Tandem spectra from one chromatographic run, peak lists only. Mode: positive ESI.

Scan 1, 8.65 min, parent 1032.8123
strong (>30%): 996.7395
medium (5-30%): 579.5332 813.6711 937.6671 974.7579 1032.8221

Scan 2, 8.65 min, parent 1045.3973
strong (>30%): 974.7586 996.7438
medium (5-30%): 184.0726 579.5312 813.6699 937.6729 1032.8170

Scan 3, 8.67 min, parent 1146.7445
strong (>30%): 1048.7742
medium (5-30%): 1106.8269 1146.7451

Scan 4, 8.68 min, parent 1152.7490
strong (>30%): 1048.7749 1146.7494 1152.7629
medium (5-30%): 1070.7638 1106.8337

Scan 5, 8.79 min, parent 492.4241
strong (>30%): 102.1279 413.2639 478.3894
medium (5-30%): 301.1401 366.2636
weak (<5%): 380.2802

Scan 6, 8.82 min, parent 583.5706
strong (>30%): 449.3370 565.5580
medium (5-30%): 313.2781 565.5935 583.5733
weak (<5%): 313.2637

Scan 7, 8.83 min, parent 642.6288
strong (>30%): 607.5665
medium (5-30%): 341.3053

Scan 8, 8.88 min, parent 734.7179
strong (>30%): 184.0726 672.6279 708.6997

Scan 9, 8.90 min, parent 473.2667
strong (>30%): 59.0632 473.2654
medium (5-30%): 88.1141 413.2685
weak (<5%): 195.1155

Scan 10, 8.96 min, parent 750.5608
strong (>30%): 413.2652 699.5923 709.3737 750.5542
medium (5-30%): 301.1414 429.3066 478.3922 579.5411 601.5208 691.4177 699.4900
weak (<5%): 88.1127

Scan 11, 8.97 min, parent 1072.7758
strong (>30%): 976.7741
medium (5-30%): 184.0733 1072.7715

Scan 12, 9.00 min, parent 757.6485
strong (>30%): 579.5347
medium (5-30%): 301.1403 694.5359 757.6459

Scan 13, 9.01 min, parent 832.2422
strong (>30%): 184.0721 760.5801 762.5981 832.2368
medium (5-30%): 355.0705 579.5383 757.6432

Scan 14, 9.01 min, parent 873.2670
strong (>30%): 760.5831 762.6019 832.2382
medium (5-30%): 184.0737 299.0592 355.0704 579.5340 694.5450 757.6635 832.5764 832.6094 873.2691

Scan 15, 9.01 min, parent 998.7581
strong (>30%): 998.7570
medium (5-30%): 760.5831 762.6028 832.2377 939.6794
weak (<5%): 184.0732 355.0714 579.5349 757.6458 815.6829 832.5901 832.6966 873.2774 873.7347

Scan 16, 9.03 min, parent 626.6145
strong (>30%): 413.2649 596.5979
medium (5-30%): 301.1398

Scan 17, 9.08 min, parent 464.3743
strong (>30%): 74.0981 302.1445 367.2713 384.3354
medium (5-30%): 301.1380 384.2405 464.3702
weak (<5%): 384.1658

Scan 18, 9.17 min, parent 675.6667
strong (>30%): 360.3520 640.6288 641.6960 642.0871 642.4756
medium (5-30%): 281.2845 638.5936 642.1234 642.3010 642.6712 642.8828 658.6402 675.6668

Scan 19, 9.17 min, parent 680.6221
strong (>30%): 680.6212
weak (<5%): 360.3527 607.3892 640.6302 645.6450 663.4551 678.4551

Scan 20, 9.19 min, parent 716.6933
strong (>30%): 59.0632 696.5965 716.6934
medium (5-30%): 680.6158

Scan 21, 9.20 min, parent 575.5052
strong (>30%): 362.3564
medium (5-30%): 149.0216 205.0830 279.1558 280.1630 575.5004
weak (<5%): 150.0263 206.0864

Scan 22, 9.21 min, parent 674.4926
strong (>30%): 359.3454 639.6216
medium (5-30%): 642.6367 664.6500
weak (<5%): 638.6160

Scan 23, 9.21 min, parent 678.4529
strong (>30%): 639.6223 643.6369
medium (5-30%): 359.3450 361.3554 362.3583 641.6306 642.6357

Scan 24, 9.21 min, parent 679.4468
strong (>30%): 643.6384 644.6412
medium (5-30%): 361.3547 362.3576 363.3605 639.6224 641.6235 642.6339

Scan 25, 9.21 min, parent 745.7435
strong (>30%): 679.6152
medium (5-30%): 643.6401 644.6420
weak (<5%): 88.1120

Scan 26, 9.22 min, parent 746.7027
strong (>30%): 679.6150
medium (5-30%): 88.1128 643.6420 644.6421 746.6972
weak (<5%): 642.6370

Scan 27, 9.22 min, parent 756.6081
strong (>30%): 679.6175 756.6050
medium (5-30%): 355.2493 643.6357 644.6363 696.5837 746.7129
weak (<5%): 337.2402 373.2599 640.6203 680.6209 745.7366 746.5764

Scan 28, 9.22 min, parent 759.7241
strong (>30%): 679.6114 696.5856 756.6077
medium (5-30%): 102.0914 355.2507 373.2642 640.6290 643.6412 644.6390 746.7220 759.7279

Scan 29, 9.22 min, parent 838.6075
strong (>30%): 679.6148 696.5881 756.6052 778.5861 838.6135
medium (5-30%): 355.2505 640.6273 644.6434 759.5930 759.7307
weak (<5%): 373.2655 643.6455 759.6508

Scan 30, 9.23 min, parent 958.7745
strong (>30%): 301.1409 680.6214 958.7730
medium (5-30%): 679.6151 696.5820 756.6079 778.5875 838.6104

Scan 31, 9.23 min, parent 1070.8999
strong (>30%): 680.6208
medium (5-30%): 301.1400 413.2652 756.6024 958.7757 1070.8973
weak (<5%): 778.5890

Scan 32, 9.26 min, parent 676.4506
strong (>30%): 641.6311
medium (5-30%): 360.3518 361.3555 640.6290 659.6429

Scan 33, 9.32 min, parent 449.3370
strong (>30%): 59.0624 449.3371
medium (5-30%): 380.2784

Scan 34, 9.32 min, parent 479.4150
strong (>30%): 88.1127 449.3401
medium (5-30%): 89.1151 380.2790

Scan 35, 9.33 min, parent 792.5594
strong (>30%): 449.3374 479.3925 651.5357 792.5551
medium (5-30%): 380.2790 734.5698
weak (<5%): 184.0724

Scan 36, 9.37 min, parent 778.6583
strong (>30%): 640.6292
medium (5-30%): 478.3864 743.6224 778.6605
weak (<5%): 491.3406

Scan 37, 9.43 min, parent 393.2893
strong (>30%): 149.0228 150.0265 151.0278
medium (5-30%): 57.0713 71.0873 122.0330 167.0327 168.0357 169.0367 280.1646 281.1618 287.8916 393.2857
weak (<5%): 59.0648

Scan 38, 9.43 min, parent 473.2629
strong (>30%): 59.0624 149.0232 150.0258 151.0287 393.2943
medium (5-30%): 167.0335 168.0394 169.0421 280.1637 393.2108 473.2628
weak (<5%): 281.1614

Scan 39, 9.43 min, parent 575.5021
strong (>30%): 149.0238 150.0266 279.1585 280.1638 393.2959 473.2657 575.5026
medium (5-30%): 151.0280 167.0332 169.0388 197.0821 205.0835 206.0894 281.1649

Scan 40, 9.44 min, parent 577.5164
strong (>30%): 149.0227 197.0811 279.1592 280.1617 575.4996 577.5203
medium (5-30%): 150.0263 205.0845 206.0908 393.2986 473.2661 575.3951 575.4213 575.5680

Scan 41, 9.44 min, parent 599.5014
strong (>30%): 197.0816 575.5029 577.4272 577.5186
medium (5-30%): 149.0240 205.0844 206.0908 279.1581 280.1599 393.2987 473.2544 575.4014 575.5417 577.5928

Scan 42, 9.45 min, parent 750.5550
strong (>30%): 734.5697 750.5557
medium (5-30%): 88.1131 184.0718 439.3800 467.4099 495.4444 577.4269 577.5234 659.5088 712.6505

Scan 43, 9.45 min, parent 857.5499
strong (>30%): 734.5683 750.5590
medium (5-30%): 184.0739 439.3784 467.4103 495.4442 575.5066 577.4254 577.5176 659.5009 712.6451

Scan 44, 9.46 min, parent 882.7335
strong (>30%): 734.5740 857.5656 882.7318
medium (5-30%): 88.1129 712.6484 750.5599 857.6883 857.7458
weak (<5%): 439.3766 577.5203 659.5079 697.5197 792.5551 857.4818

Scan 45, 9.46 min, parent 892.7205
strong (>30%): 882.7352
medium (5-30%): 734.5765 750.5579 857.5699 857.6346 857.7070 882.5279 892.7299
weak (<5%): 697.5054

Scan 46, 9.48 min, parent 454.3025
strong (>30%): 371.2065 399.2467 399.3079 413.2662 413.2823 454.2959
medium (5-30%): 101.0594 147.0674 175.1465 195.0165 197.0784 199.0767 371.1685 381.3082

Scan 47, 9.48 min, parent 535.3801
strong (>30%): 413.2664
medium (5-30%): 197.0806 199.0801 299.1583 317.1238 371.1728 371.2413 371.3082 399.1995 399.2490 399.3062 399.3358 454.2986 535.3829

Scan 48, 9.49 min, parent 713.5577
strong (>30%): 625.5167
medium (5-30%): 197.0792 339.2917 413.2677 454.2896 496.4474 535.3677 535.3981 625.6231 625.6472
weak (<5%): 468.4104 535.5270 625.3900

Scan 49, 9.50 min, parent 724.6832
strong (>30%): 625.5147 713.6605 724.6832
medium (5-30%): 197.0796 325.3090 413.2630 496.4613 625.6284 713.5358 713.5734
weak (<5%): 339.2836 411.3467 440.3828 440.4097

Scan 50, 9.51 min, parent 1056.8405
strong (>30%): 1056.8350
medium (5-30%): 184.0724 724.6827 806.5657
weak (<5%): 625.5260 724.5251 806.4747 806.6693

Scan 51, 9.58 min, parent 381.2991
strong (>30%): 102.1273 103.1305
medium (5-30%): 60.0825 149.0213 352.3534
weak (<5%): 352.2436

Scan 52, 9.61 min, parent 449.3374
strong (>30%): 59.0625 301.1422
medium (5-30%): 449.3393
weak (<5%): 440.2945

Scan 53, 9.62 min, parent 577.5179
strong (>30%): 301.1409 449.3405 577.5256
medium (5-30%): 440.3056

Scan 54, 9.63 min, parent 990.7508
strong (>30%): 301.1419 750.5645
medium (5-30%): 449.3424 577.5195 579.2977 579.5363 750.6610
weak (<5%): 750.7465

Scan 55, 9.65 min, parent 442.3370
strong (>30%): 149.0232 313.1487 425.3095 442.3319
medium (5-30%): 59.0526 88.1096 175.1318 205.0871 251.1809 313.1849 313.2233 313.2702 313.3314
weak (<5%): 313.1097

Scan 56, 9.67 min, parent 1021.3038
strong (>30%): 603.5395 734.5721
medium (5-30%): 184.0724 980.2834 980.5865 980.8010 1021.3148
weak (<5%): 980.6209

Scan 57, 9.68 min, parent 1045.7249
strong (>30%): 1021.7323 1045.7327
medium (5-30%): 734.5688
weak (<5%): 603.5370 980.2807 1021.3051

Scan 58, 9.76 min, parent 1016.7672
strong (>30%): 966.7576
medium (5-30%): 621.4849 623.5011 695.5040 840.7079 845.6665 1016.7657
weak (<5%): 840.5902 841.1585

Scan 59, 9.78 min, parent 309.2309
strong (>30%): 149.0227 150.0254 151.0283
medium (5-30%): 206.0897 207.0920 281.1674

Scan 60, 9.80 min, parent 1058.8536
strong (>30%): 997.7276 1058.8562
medium (5-30%): 184.0725 992.7699
weak (<5%): 647.5038

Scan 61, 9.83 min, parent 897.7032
strong (>30%): 892.7413 897.6979
medium (5-30%): 547.4741 651.5323 792.5544 792.7077 845.6743 875.7255 892.5533
weak (<5%): 857.7023

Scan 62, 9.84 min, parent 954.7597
strong (>30%): 897.7040
medium (5-30%): 892.7435 954.7587

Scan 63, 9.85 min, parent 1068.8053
strong (>30%): 1068.8025
medium (5-30%): 723.5319 897.6962 954.7568
weak (<5%): 385.2765 609.4943 695.5058 892.7444 954.6027 954.8422 1051.7823

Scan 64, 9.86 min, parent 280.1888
strong (>30%): 149.0228 150.0260
medium (5-30%): 121.0280 205.0852 206.0891
weak (<5%): 122.0313

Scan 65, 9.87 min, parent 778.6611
strong (>30%): 301.1406
medium (5-30%): 491.3434 743.6216 778.6591
weak (<5%): 761.6373

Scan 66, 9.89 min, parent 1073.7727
strong (>30%): 894.7512 942.7526 1073.7584
medium (5-30%): 301.1412 597.4886 623.5013 743.6216 761.6401 778.5836 778.6525 877.7327 895.2652 942.6351 942.8574

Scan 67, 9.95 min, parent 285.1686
strong (>30%): 149.0229
medium (5-30%): 173.0405 181.9763 205.0126 285.1654
weak (<5%): 205.9968 226.9953

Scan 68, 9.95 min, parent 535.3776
strong (>30%): 149.0226 197.0807 205.0113 285.1339 285.1689 535.3708
medium (5-30%): 173.0405 181.9804 183.0120 199.0245 206.9900 284.9572 285.3008 303.1791

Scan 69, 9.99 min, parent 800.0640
strong (>30%): 742.0094
medium (5-30%): 577.8530 659.9326 800.0578

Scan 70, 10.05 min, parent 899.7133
strong (>30%): 894.7566 899.7130
medium (5-30%): 549.4867
weak (<5%): 621.4867 623.5045 877.7285

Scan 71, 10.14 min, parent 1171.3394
strong (>30%): 1001.7597 1128.3220
medium (5-30%): 920.7724 1128.6963 1128.8604 1171.3467

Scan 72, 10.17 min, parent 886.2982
strong (>30%): 581.8354 886.2955
medium (5-30%): 613.8915 846.7551 851.7109
weak (<5%): 580.8286 582.8389 612.8856 614.8946

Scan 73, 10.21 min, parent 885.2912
strong (>30%): 872.7698 877.7275
medium (5-30%): 575.5038 580.8290 599.5013 885.2841

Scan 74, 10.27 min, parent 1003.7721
strong (>30%): 927.7404 937.7955 1003.7736

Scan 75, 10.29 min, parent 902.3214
strong (>30%): 597.8643 902.3260
medium (5-30%): 523.4683 549.4889 551.5034 577.5175 613.8926 822.7581
weak (<5%): 596.8550 598.8685

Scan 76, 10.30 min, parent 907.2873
strong (>30%): 902.3273 907.2828
medium (5-30%): 597.8649 613.8919 902.7310
weak (<5%): 596.8604 598.8661 822.7572

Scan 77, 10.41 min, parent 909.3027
strong (>30%): 601.5180 874.7866 909.2982
medium (5-30%): 551.5013 575.5022 577.5189 604.8326 605.8384 606.8434 607.8452 608.8578 857.7606
weak (<5%): 609.8652

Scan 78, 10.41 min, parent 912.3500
strong (>30%): 607.8536 608.8594 609.8663 610.8722 611.8788 612.8842 874.7844 909.3028
medium (5-30%): 575.5021 601.5169 604.8327 605.8376 606.8463 613.8876

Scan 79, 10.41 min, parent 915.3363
strong (>30%): 610.8718 611.8780 612.8837 915.3321
medium (5-30%): 608.8619 609.8671 613.8908 912.3193
weak (<5%): 607.8570 614.8957

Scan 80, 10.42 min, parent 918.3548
strong (>30%): 612.8839 613.8895 614.8973 918.3493
medium (5-30%): 610.8746 611.8820 615.5205 615.8940 915.4172
weak (<5%): 915.3420

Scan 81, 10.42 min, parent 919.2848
strong (>30%): 613.8902 614.8936
medium (5-30%): 612.8861 615.9013

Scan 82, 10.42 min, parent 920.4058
strong (>30%): 613.8921 614.8957 615.8973

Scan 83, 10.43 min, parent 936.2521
strong (>30%): 579.5353 924.8032 925.3175
medium (5-30%): 623.5051 651.5273 907.7769 920.3063 924.3029 936.2626

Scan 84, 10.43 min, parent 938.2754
strong (>30%): 579.5334 924.8039 925.3156 936.2623 938.2737
medium (5-30%): 623.5035 651.5358 924.3134
weak (<5%): 907.7684 920.2966

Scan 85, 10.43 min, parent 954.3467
strong (>30%): 924.8035 938.2777 954.3510
medium (5-30%): 579.5372 925.3213 936.2600
weak (<5%): 623.4985

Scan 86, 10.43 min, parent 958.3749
strong (>30%): 958.3744
medium (5-30%): 59.0628 924.8049 936.2603 938.2778 954.3486
weak (<5%): 579.5367 623.5005 924.3152 925.3137 954.8360

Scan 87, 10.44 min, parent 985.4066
strong (>30%): 958.3786
medium (5-30%): 924.8043 938.2783 954.3475 985.4062
weak (<5%): 936.2642

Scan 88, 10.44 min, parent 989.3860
strong (>30%): 958.3768
medium (5-30%): 924.8063 938.2764 954.3480 985.4091

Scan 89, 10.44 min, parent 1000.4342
strong (>30%): 958.3782 989.4094
medium (5-30%): 655.5614 924.7996 938.2827 954.3575 985.4094 989.7204 1000.4207
weak (<5%): 929.7609 936.2674

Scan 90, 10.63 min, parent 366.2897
strong (>30%): 88.1132
medium (5-30%): 301.1423

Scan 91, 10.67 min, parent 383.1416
strong (>30%): 149.0231 301.1416

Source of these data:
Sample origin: Mus musculus
Material: retinal tissue
Genotype: Abca1/Abcg1 double knockout, cone specific
Time: 1 year old
Project: Metabolomics Workbench ST000682 - GNPS - Retinal tissue knockout to study efflux of cholesterol (AGCA1/G1 double KO - TY and LysM cre) - part II
